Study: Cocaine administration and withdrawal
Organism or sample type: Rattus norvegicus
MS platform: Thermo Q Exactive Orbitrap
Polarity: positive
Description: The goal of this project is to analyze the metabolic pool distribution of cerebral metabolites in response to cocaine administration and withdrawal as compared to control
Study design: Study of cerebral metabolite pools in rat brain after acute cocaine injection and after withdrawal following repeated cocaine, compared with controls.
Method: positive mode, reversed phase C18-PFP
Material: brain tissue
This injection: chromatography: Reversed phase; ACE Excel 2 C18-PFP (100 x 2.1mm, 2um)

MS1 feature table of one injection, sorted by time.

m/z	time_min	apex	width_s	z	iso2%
889.0	2.91	3.3e4	5	-	-
552.3	2.91	3.3e4	4	-	-
300.3	2.91	3.2e4	3	-	-
920.3	2.91	3.1e4	8	-	-
952.3	2.91	2.7e4	3	-	-
855.9	2.91	1.1e5	3	-	-
748.2	2.91	9.9e4	2	1	-
440.9	2.91	9.3e4	2	-	-
689.9	2.91	8.7e4	4	-	-
727.2	2.91	8.4e4	4	-	-
438.8	2.91	7.7e4	2	-	-
936.1	2.91	5.9e4	5	-	-
736.8	2.91	5.7e4	3	1	-
882.2	2.91	5.6e4	4	-	-
862.6	2.91	4.9e4	3	-	-
865.1	2.91	4.8e4	2	-	-
645.4	2.91	4.3e4	6	-	-
809.8	2.91	4.2e4	12	-	-
994.4	2.91	3.5e4	3	-	-
698.5	2.91	3.0e4	3	-	-
915.6	2.91	3.0e4	3	-	-
977.0	2.91	2.6e4	3	1	-
544.8	2.91	2.6e4	4	-	-
918.0	2.92	1.1e5	4	-	-
648.3	2.92	1.0e5	3	-	-
739.5	2.92	8.9e4	3	-	-
142.2	2.92	7.7e4	2	-	-
706.6	2.92	7.3e4	3	-	-
209.9	2.92	6.4e4	12	-	-
890.6	2.92	5.9e4	5	1	-
893.7	2.92	5.8e4	4	-	-
863.3	2.92	5.7e4	2	1	-
687.4	2.92	5.6e4	4	-	-
880.7	2.92	5.4e4	3	-	-
696.7	2.92	5.0e4	2	-	-
502.1	2.92	5.0e4	3	-	-
602.1	2.92	4.9e4	8	-	-
631.4	2.92	4.9e4	6	-	-
769.3	2.92	4.5e4	2	-	-
879.8	2.92	4.2e4	4	-	-
